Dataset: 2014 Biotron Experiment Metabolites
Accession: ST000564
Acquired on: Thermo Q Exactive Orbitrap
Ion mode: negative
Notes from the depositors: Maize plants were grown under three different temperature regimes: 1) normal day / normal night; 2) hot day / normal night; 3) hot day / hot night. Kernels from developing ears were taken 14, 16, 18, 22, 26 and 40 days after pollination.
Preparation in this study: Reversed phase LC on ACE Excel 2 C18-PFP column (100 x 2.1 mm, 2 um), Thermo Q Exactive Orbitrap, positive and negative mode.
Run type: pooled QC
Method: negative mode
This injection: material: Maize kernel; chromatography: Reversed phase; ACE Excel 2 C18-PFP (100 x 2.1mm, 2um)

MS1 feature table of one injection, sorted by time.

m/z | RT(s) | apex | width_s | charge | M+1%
78.9585 | 181 | 4.3e4 | 61 | - | -
160.9178 | 181 | 1.6e4 | 7 | - | -
90.9920 | 182 | 7.9e4 | 7 | - | -
282.9361 | 182 | 1.8e4 | 5 | - | -
146.9610 | 183 | 1.8e5 | 4 | - | -
134.9933 | 183 | 2.5e4 | 2 | - | -
414.8894 | 183 | 1.5e4 | 10 | - | -
96.9597 | 184 | 1.7e5 | 1 | - | -
197.9629 | 184 | 2.3e4 | 8 | - | -
89.0104 | 184 | 1.9e4 | 2 | - | -
88.9783 | 184 | 4.0e4 | 8 | - | -
336.8580 | 184 | 1.5e4 | 3 | - | -
92.0065 | 185 | 1.7e5 | 18 | - | -
132.8677 | 185 | 1.1e5 | 13 | - | -
202.9410 | 185 | 4.2e4 | 263 | - | -
244.9228 | 185 | 1.7e4 | 4 | - | -
134.9934 | 185 | 2.7e4 | 8 | - | -
91.0258 | 186 | 2.3e4 | 9 | - | -
146.9610 | 187 | 1.8e5 | 13 | - | -
126.9516 | 187 | 1.7e4 | 6 | - | -
96.9597 | 188 | 1.8e5 | 5 | - | -
90.9939 | 188 | 2.9e4 | 2 | - | -
112.9534 | 189 | 2.4e4 | 5 | - | -
88.9967 | 190 | 3.4e4 | 2 | - | -
91.0126 | 190 | 3.2e4 | 14 | - | -
238.8774 | 190 | 1.7e4 | 5 | - | -
100.0036 | 191 | 1.0e5 | 22 | - | -
112.9723 | 191 | 3.0e4 | 2 | - | -
89.0098 | 191 | 2.7e4 | 3 | - | -
92.9275 | 192 | 1.8e4 | 6 | - | -
112.9822 | 193 | 5.3e4 | 30 | - | -
217.0351 | 193 | 1.6e4 | 7 | - | -
75.0081 | 195 | 6.5e4 | 6 | - | -
90.9930 | 195 | 7.3e4 | 2 | - | -
89.0094 | 195 | 2.6e4 | 2 | - | -
189.9314 | 195 | 1.5e4 | 4 | - | -
111.9732 | 195 | 1.5e4 | 3 | - | -
344.8794 | 196 | 3.4e4 | 181 | - | -
90.9807 | 196 | 2.2e4 | 7 | - | -
134.9934 | 196 | 3.0e4 | 6 | - | -
320.9240 | 196 | 2.8e4 | 112 | - | -
306.8983 | 196 | 2.0e4 | 6 | - | -
396.8938 | 196 | 1.9e4 | 27 | - | -
89.0100 | 196 | 2.6e4 | 3 | - | -
91.0261 | 196 | 2.5e4 | 10 | - | -
380.9032 | 196 | 1.6e4 | 4 | - | -
88.9784 | 197 | 3.3e4 | 2 | - | -
112.9724 | 198 | 3.0e4 | 2 | - | -
322.8715 | 198 | 1.8e4 | 4 | - | -
118.9514 | 198 | 1.6e4 | 34 | - | -
420.9057 | 198 | 2.0e4 | 3 | - | -
113.0174 | 199 | 2.3e4 | 14 | - | -
132.8677 | 200 | 1.2e5 | 146 | - | -
194.9244 | 200 | 3.9e4 | 330 | - | -
302.8972 | 200 | 2.7e4 | 7 | - | -
114.9339 | 200 | 1.5e4 | 9 | - | -
358.9218 | 201 | 2.4e4 | 32 | - | -
134.9934 | 202 | 2.7e4 | 6 | - | -
126.9517 | 203 | 1.6e4 | 12 | - | -
238.8775 | 204 | 1.6e4 | 4 | - | -
112.9722 | 204 | 3.0e4 | 5 | - | -
150.9628 | 205 | 5.1e4 | 283 | - | -
384.8613 | 206 | 2.0e4 | 5 | - | -
156.9626 | 206 | 1.6e4 | 99 | - | -
160.8418 | 207 | 1.6e4 | 11 | - | -
94.9247 | 207 | 1.5e4 | 4 | - | -
196.8848 | 207 | 1.5e4 | 4 | - | -
88.9783 | 207 | 3.8e4 | 11 | - | -
228.9597 | 208 | 1.0e5 | 282 | - | -
234.3692 | 209 | 1.9e4 | 10 | - | -
98.9555 | 209 | 1.9e4 | 6 | - | -
116.0253 | 209 | 1.5e4 | 4 | - | -
91.0126 | 209 | 3.7e4 | 5 | - | -
134.9934 | 209 | 2.8e4 | 6 | - | -
92.0065 | 209 | 1.7e5 | 5 | - | -
84.9902 | 209 | 1.5e5 | 163 | - | -
91.0258 | 209 | 2.5e4 | 21 | - | -
113.0169 | 209 | 2.4e4 | 22 | - | -
75.0081 | 210 | 7.7e4 | 22 | - | -
90.9808 | 210 | 2.1e4 | 7 | - | -
508.8754 | 210 | 1.9e4 | 2 | - | -
126.0309 | 210 | 1.5e4 | 5 | - | -
156.8948 | 211 | 1.9e4 | 11 | - | -
96.9597 | 211 | 1.8e5 | 6 | - | -
264.9352 | 211 | 1.8e4 | 4 | - | -
100.0036 | 211 | 1.1e5 | 28 | - | -
198.9179 | 211 | 6.1e4 | 339 | - | -
256.9548 | 211 | 2.6e4 | 232 | - | -
113.0180 | 211 | 2.2e4 | 2 | - | -
134.9934 | 212 | 2.8e4 | 3 | - | -
88.9659 | 212 | 2.3e4 | 7 | - | -
112.9547 | 212 | 2.0e4 | 7 | - | -
186.9172 | 213 | 1.6e4 | 7 | - | -
96.9597 | 214 | 1.8e5 | 3 | - | -
160.9178 | 215 | 2.0e4 | 4 | - | -
89.0102 | 215 | 2.5e4 | 4 | - | -
134.9934 | 216 | 2.8e4 | 4 | - | -
88.9783 | 216 | 4.1e4 | 6 | - | -
112.9723 | 216 | 3.6e4 | 6 | - | -
164.9052 | 217 | 1.8e4 | 9 | - | -
118.9926 | 217 | 4.2e4 | 175 | - | -
111.0085 | 217 | 2.3e4 | 10 | - | -
194.9464 | 217 | 2.0e4 | 27 | - | -
312.9170 | 217 | 1.6e4 | 4 | - | -
90.9937 | 218 | 3.0e4 | 2 | - | -
328.9062 | 218 | 2.1e4 | 29 | - | -
240.9282 | 218 | 1.5e5 | 316 | - | -
292.9503 | 218 | 1.9e4 | 3 | - | -
96.9597 | 219 | 1.8e5 | 4 | - | -
302.8983 | 219 | 2.6e4 | 9 | - | -
312.8948 | 219 | 1.7e4 | 9 | - | -
134.9934 | 219 | 2.5e4 | 2 | - | -
91.0126 | 220 | 2.9e4 | 2 | - | -
333.9144 | 220 | 1.7e4 | 24 | - | -
96.9597 | 221 | 1.7e5 | 1 | - | -
134.9934 | 221 | 3.9e4 | 1 | - | -
222.9615 | 221 | 1.5e4 | 11 | - | -
302.8955 | 222 | 2.7e4 | 18 | - | -
90.9919 | 223 | 7.0e4 | 10 | - | -
91.0125 | 223 | 3.8e4 | 5 | - | -
178.9576 | 223 | 8.8e4 | 298 | - | -
168.9258 | 223 | 1.6e4 | 8 | - | -
155.9913 | 224 | 1.8e4 | 15 | - | -
134.9934 | 224 | 3.2e4 | 5 | - | -
112.9546 | 225 | 2.0e4 | 5 | - | -
219.8927 | 225 | 2.0e4 | 5 | - | -
94.9946 | 225 | 1.7e4 | 5 | - | -
524.8471 | 225 | 1.6e4 | 4 | - | -
75.0081 | 225 | 7.5e4 | 6 | - | -
366.8612 | 225 | 1.6e4 | 3 | - | -
112.9822 | 226 | 5.3e4 | 15 | - | -
234.3691 | 226 | 1.8e4 | 2 | - | -
392.8744 | 227 | 1.7e4 | 2 | - | -
298.9426 | 227 | 1.7e4 | 6 | - | -
379.9214 | 227 | 1.6e4 | 16 | - | -
376.9018 | 227 | 5.5e4 | 334 | - | -
150.9826 | 227 | 3.8e4 | 164 | - | -
249.9184 | 228 | 1.8e4 | 8 | - | -
246.9233 | 228 | 1.6e4 | 7 | - | -
134.9933 | 228 | 2.3e4 | 1 | - | -
91.0262 | 229 | 2.6e4 | 12 | - | -
112.9536 | 230 | 2.5e4 | 5 | - | -
112.9724 | 230 | 3.9e4 | 8 | - | -
91.0124 | 230 | 3.7e4 | 16 | - | -
148.9435 | 230 | 3.4e4 | 110 | - | -
111.0085 | 230 | 2.4e4 | 8 | - | -
131.0348 | 230 | 1.7e4 | 3 | - | -
143.0348 | 230 | 1.5e4 | 6 | - | -
75.0081 | 231 | 6.3e4 | 1 | - | -
195.9241 | 232 | 2.1e4 | 32 | - | -
146.9610 | 232 | 1.8e5 | 37 | - | -
332.9152 | 232 | 1.6e4 | 6 | - | -
336.9076 | 233 | 1.8e4 | 1 | - | -
112.9725 | 233 | 3.4e4 | 2 | - | -
250.9645 | 233 | 1.6e4 | 3 | - | -
308.9149 | 234 | 1.0e5 | 328 | - | -
248.8996 | 235 | 2.3e4 | 2 | - | -
75.0081 | 235 | 6.7e4 | 4 | - | -
304.9034 | 235 | 1.8e4 | 7 | - | -
113.0173 | 235 | 2.4e4 | 9 | - | -
326.8783 | 235 | 1.5e4 | 2 | - | -
386.8569 | 236 | 1.7e4 | 31 | - | -
134.9934 | 236 | 2.9e4 | 10 | - | -
117.9861 | 236 | 2.1e4 | 14 | - | -
89.0096 | 237 | 2.6e4 | 5 | - | -
116.0253 | 237 | 1.5e4 | 11 | - | -
152.9585 | 238 | 1.1e5 | 286 | - | -
248.9183 | 238 | 1.1e5 | 390 | - | -
88.9780 | 238 | 3.4e4 | 4 | - | -
164.9052 | 238 | 1.8e4 | 5 | - | -
96.9597 | 238 | 1.8e5 | 3 | - | -
238.8773 | 238 | 2.0e4 | 4 | - | -
178.9032 | 238 | 2.0e4 | 31 | - | -
334.8773 | 238 | 2.5e4 | 38 | - | -
400.8564 | 238 | 1.7e4 | 19 | - | -
302.8954 | 239 | 2.9e4 | 24 | - | -
116.9473 | 239 | 2.1e4 | 13 | - | -
160.9401 | 239 | 1.6e4 | 4 | - | -
75.0081 | 239 | 7.5e4 | 5 | - | -
112.9546 | 239 | 2.2e4 | 4 | - | -
100.0036 | 240 | 9.6e4 | 32 | - | -
134.9933 | 240 | 2.7e4 | 2 | - | -
94.9946 | 240 | 1.7e4 | 12 | - | -
358.9474 | 240 | 1.5e4 | 2 | - | -
146.9610 | 241 | 1.8e5 | 10 | - | -
302.8984 | 242 | 2.9e4 | 10 | - | -
84.0086 | 242 | 1.6e4 | 4 | - | -
113.0182 | 243 | 1.9e4 | 4 | - | -
91.0268 | 243 | 1.7e4 | 4 | - | -
111.0085 | 243 | 2.2e4 | 20 | - | -
134.9934 | 243 | 3.1e4 | 4 | - | -
139.0148 | 244 | 1.7e4 | 16 | - | -
112.9822 | 245 | 5.2e4 | 16 | - | -
78.9585 | 245 | 3.8e4 | 12 | - | -
202.9128 | 245 | 1.6e4 | 3 | - | -
520.9092 | 245 | 2.0e4 | 9 | - | -
134.9934 | 246 | 3.1e4 | 3 | - | -
264.9282 | 246 | 1.5e4 | 3 | - | -
524.8478 | 246 | 1.5e4 | 2 | - | -
96.9597 | 246 | 1.8e5 | 11 | - | -
247.9223 | 247 | 1.5e4 | 8 | - | -
90.9809 | 247 | 2.1e4 | 4 | - | -
112.9547 | 247 | 1.7e4 | 4 | - | -
286.9334 | 248 | 4.9e4 | 263 | - | -
89.0095 | 248 | 2.8e4 | 5 | - | -
232.9023 | 248 | 8.8e4 | 284 | - | -
208.9373 | 249 | 2.3e4 | 42 | - | -
173.9403 | 249 | 1.8e4 | 4 | - | -
78.9584 | 249 | 3.1e4 | 2 | - | -
90.9800 | 249 | 2.5e4 | 2 | - | -
103.0398 | 250 | 1.6e4 | 7 | - | -
91.0126 | 250 | 3.9e4 | 9 | - | -
336.8578 | 250 | 1.5e4 | 11 | - | -
284.8681 | 251 | 2.4e4 | 57 | - | -
250.9152 | 251 | 1.9e4 | 30 | - | -
238.9086 | 251 | 1.5e4 | 1 | - | -
146.9610 | 252 | 1.8e5 | 15 | - | -
112.9725 | 252 | 3.5e4 | 7 | - | -
91.0259 | 252 | 2.8e4 | 15 | - | -
134.9933 | 253 | 2.1e4 | 3 | - | -
260.9159 | 253 | 1.5e4 | 3 | - | -
302.8986 | 253 | 2.2e4 | 4 | - | -
379.9213 | 253 | 1.5e4 | 21 | - | -
98.9555 | 255 | 1.7e4 | 16 | - | -
228.9401 | 255 | 1.7e4 | 12 | - | -
92.0065 | 255 | 1.7e5 | 4 | - | -
90.9919 | 255 | 7.8e4 | 3 | - | -
84.9902 | 256 | 1.5e5 | 116 | - | -
89.0095 | 256 | 2.9e4 | 10 | - | -
134.9934 | 256 | 2.5e4 | 2 | - | -
113.0170 | 256 | 2.4e4 | 15 | - | -
238.8773 | 256 | 2.2e4 | 2 | - | -
392.8745 | 256 | 2.0e4 | 3 | - | -
96.9597 | 257 | 1.8e5 | 9 | - | -
194.9464 | 257 | 1.6e4 | 10 | - | -
89.0103 | 257 | 2.5e4 | 4 | - | -
112.9544 | 257 | 2.3e4 | 6 | - | -
302.8985 | 257 | 2.8e4 | 14 | - | -
112.9725 | 258 | 3.7e4 | 4 | - | -
262.8920 | 258 | 2.8e4 | 114 | - | -
322.8716 | 258 | 1.8e4 | 6 | - | -
260.9160 | 258 | 1.5e4 | 2 | - | -
75.0081 | 259 | 7.0e4 | 32 | - | -
133.0142 | 259 | 4.5e4 | 314 | - | -
136.0152 | 259 | 1.8e4 | 5 | - | -
134.9934 | 259 | 2.9e4 | 6 | - | -
400.8568 | 259 | 1.5e4 | 4 | - | -
92.0066 | 260 | 1.7e5 | 4 | - | -
78.9585 | 260 | 3.4e4 | 21 | - | -
140.9806 | 260 | 2.3e4 | 32 | - | -
318.8700 | 260 | 2.2e4 | 17 | - | -
131.0348 | 260 | 1.7e4 | 14 | - | -
111.0085 | 262 | 2.3e4 | 7 | - | -
90.9810 | 262 | 2.0e4 | 4 | - | -
146.9610 | 264 | 1.7e5 | 8 | - | -
96.9597 | 265 | 1.8e5 | 4 | - | -
134.9934 | 265 | 2.9e4 | 5 | - | -
436.8772 | 265 | 1.9e4 | 25 | - | -
204.9794 | 265 | 1.5e4 | 6 | - | -
138.0309 | 265 | 1.5e4 | 4 | - | -
92.0066 | 266 | 1.7e5 | 11 | - | -
145.9418 | 266 | 1.6e4 | 39 | - | -
324.8877 | 266 | 3.3e4 | 102 | - | -
302.8951 | 266 | 3.0e4 | 50 | - | -
100.0036 | 267 | 9.3e4 | 7 | - | -
91.0127 | 267 | 3.6e4 | 14 | - | -
91.0261 | 267 | 2.5e4 | 10 | - | -
333.9144 | 267 | 1.7e4 | 15 | - | -
112.9722 | 268 | 3.5e4 | 6 | - | -
111.0085 | 268 | 2.2e4 | 5 | - | -
470.8856 | 268 | 2.1e4 | 6 | - | -
238.8774 | 268 | 1.7e4 | 14 | - | -
290.9068 | 268 | 1.6e4 | 5 | - | -
328.9063 | 269 | 1.6e4 | 4 | - | -
335.9118 | 269 | 1.5e4 | 10 | - | -
190.8881 | 270 | 1.7e4 | 10 | - | -
318.8704 | 271 | 2.5e4 | 2 | - | -
134.9934 | 271 | 3.1e4 | 8 | - | -
143.0349 | 271 | 1.7e4 | 5 | - | -
90.9920 | 272 | 7.4e4 | 5 | - | -
146.9610 | 272 | 1.7e5 | 4 | - | -
141.0194 | 272 | 1.5e4 | 9 | - | -
112.9726 | 273 | 4.6e4 | 3 | - | -
160.8926 | 274 | 1.9e4 | 7 | - | -
90.9806 | 274 | 2.5e4 | 8 | - | -
100.0036 | 275 | 9.1e4 | 67 | - | -
382.9193 | 275 | 2.4e4 | 17 | - | -
112.9822 | 275 | 5.1e4 | 20 | - | -
92.9275 | 275 | 1.5e4 | 20 | - | -
146.9610 | 276 | 1.7e5 | 3 | - | -
302.8988 | 276 | 2.2e4 | 5 | - | -
98.9554 | 277 | 1.5e4 | 10 | - | -
92.0066 | 277 | 1.8e5 | 7 | - | -
78.9585 | 277 | 3.4e4 | 7 | - | -
134.9934 | 277 | 2.8e4 | 8 | - | -
292.9504 | 277 | 1.9e4 | 20 | - | -
520.9092 | 277 | 1.7e4 | 11 | - | -
125.0243 | 277 | 1.6e4 | 8 | - | -
160.8418 | 277 | 1.6e4 | 5 | - | -
172.9701 | 278 | 2.0e4 | 4 | - | -
186.9647 | 278 | 6.6e4 | 288 | - | -
197.9203 | 278 | 1.5e4 | 5 | - | -
146.9610 | 278 | 1.8e5 | 7 | - | -
112.9544 | 279 | 2.4e4 | 6 | - | -
464.8688 | 279 | 1.8e4 | 7 | - | -
355.8187 | 279 | 1.7e4 | 6 | - | -
90.9847 | 279 | 1.5e4 | 6 | - | -
88.9697 | 279 | 1.5e4 | 3 | - | -
244.9474 | 280 | 2.1e4 | 16 | - | -
113.0182 | 280 | 2.0e4 | 5 | - | -
89.0104 | 280 | 1.9e4 | 5 | - | -
244.8973 | 280 | 1.7e4 | 21 | - | -
112.9822 | 281 | 4.7e4 | 3 | - | -
111.0085 | 281 | 3.1e4 | 26 | - | -
75.0081 | 281 | 7.3e4 | 18 | - | -
78.9585 | 282 | 3.6e4 | 26 | - | -
91.0270 | 282 | 1.5e4 | 6 | - | -
444.8895 | 282 | 2.6e4 | 69 | - | -
328.9060 | 282 | 1.6e4 | 13 | - | -
418.9021 | 284 | 4.9e4 | 275 | - | -
322.8977 | 284 | 4.1e4 | 266 | - | -
134.9933 | 284 | 2.6e4 | 1 | - | -
298.8860 | 285 | 1.6e4 | 4 | - | -
92.0065 | 285 | 1.8e5 | 8 | - | -
208.9466 | 285 | 9.3e4 | 297 | - | -
134.9933 | 285 | 2.8e4 | 3 | - | -
246.9705 | 285 | 1.7e4 | 6 | - | -
290.9345 | 286 | 6.6e4 | 291 | - | -
242.9057 | 286 | 4.1e4 | 270 | - | -
112.9726 | 286 | 3.5e4 | 5 | - | -
302.8985 | 286 | 2.2e4 | 6 | - | -
344.8660 | 287 | 2.1e4 | 23 | - | -
236.9157 | 287 | 3.0e4 | 108 | - | -
313.9459 | 287 | 1.8e4 | 17 | - | -
90.9935 | 288 | 6.9e4 | 11 | - | -
88.9650 | 288 | 2.7e4 | 14 | - | -
112.9534 | 288 | 2.4e4 | 10 | - | -
140.9806 | 288 | 2.1e4 | 5 | - | -
170.9214 | 288 | 7.0e4 | 286 | - | -
88.9967 | 289 | 3.6e4 | 13 | - | -
424.9192 | 289 | 5.9e4 | 280 | - | -
112.9822 | 289 | 5.4e4 | 8 | - | -
88.9783 | 289 | 4.2e4 | 1 | - | -
134.9934 | 289 | 2.6e4 | 2 | - | -
328.9062 | 289 | 2.4e4 | 34 | - | -
113.0179 | 289 | 2.3e4 | 8 | - | -
302.8982 | 290 | 2.1e4 | 3 | - | -
386.8567 | 290 | 2.1e4 | 6 | - | -
380.9032 | 292 | 1.8e4 | 12 | - | -
168.9258 | 292 | 1.9e4 | 15 | - | -
92.0066 | 293 | 1.7e5 | 9 | - | -
91.0258 | 293 | 2.8e4 | 8 | - | -
113.0167 | 293 | 2.5e4 | 5 | - | -
332.9155 | 293 | 1.7e4 | 7 | - | -
155.9774 | 293 | 1.6e4 | 2 | - | -
111.9732 | 294 | 1.5e4 | 4 | - | -
94.9946 | 295 | 1.6e4 | 3 | - | -
438.8717 | 296 | 1.6e4 | 5 | - | -
134.9934 | 297 | 3.4e4 | 2 | - | -
264.9282 | 297 | 1.7e4 | 3 | - | -
242.8995 | 297 | 1.7e4 | 23 | - | -
340.8764 | 297 | 2.1e4 | 6 | - | -
214.9338 | 298 | 1.7e4 | 7 | - | -
134.9934 | 298 | 3.9e4 | 5 | - | -
139.0148 | 298 | 2.1e4 | 15 | - | -
98.9555 | 298 | 1.5e4 | 5 | - | -
312.8948 | 298 | 1.5e4 | 16 | - | -
334.9240 | 298 | 3.3e4 | 86 | - | -
302.8985 | 298 | 2.3e4 | 2 | - | -
247.9223 | 298 | 1.6e4 | 3 | - | -
442.8932 | 299 | 1.6e4 | 4 | - | -
92.0065 | 299 | 1.8e5 | 6 | - | -
88.9784 | 299 | 5.1e4 | 4 | - | -
89.0101 | 299 | 2.9e4 | 4 | - | -
91.0261 | 299 | 2.6e4 | 4 | - | -
262.9353 | 300 | 9.9e4 | 288 | - | -
88.9968 | 300 | 4.6e4 | 11 | - | -
264.9077 | 300 | 4.0e4 | 286 | - | -
112.9725 | 300 | 3.9e4 | 21 | - | -
234.3692 | 300 | 1.8e4 | 2 | - | -
112.9545 | 300 | 2.2e4 | 5 | - | -
282.9362 | 301 | 1.5e4 | 6 | - | -
254.8847 | 301 | 3.2e4 | 273 | - | -
336.8580 | 302 | 1.7e4 | 7 | - | -
112.9545 | 303 | 2.2e4 | 9 | - | -
398.7953 | 303 | 1.9e4 | 5 | - | -
256.9002 | 303 | 5.7e4 | 302 | - | -
111.0085 | 304 | 2.5e4 | 8 | - | -
134.9934 | 304 | 3.1e4 | 3 | - | -
90.9920 | 304 | 8.3e4 | 12 | - | -
302.8955 | 304 | 2.7e4 | 41 | - | -
464.8689 | 304 | 1.6e4 | 10 | - | -
78.9585 | 305 | 3.4e4 | 4 | - | -
196.9206 | 305 | 1.4e5 | 297 | - | -
160.9178 | 305 | 1.7e4 | 13 | - | -
178.9831 | 306 | 5.4e4 | 212 | - | -
174.9497 | 306 | 1.8e4 | 2 | - | -
134.9934 | 307 | 2.8e4 | 2 | - | -
113.0177 | 307 | 2.4e4 | 10 | - | -
96.9597 | 307 | 1.7e5 | 2 | - | -
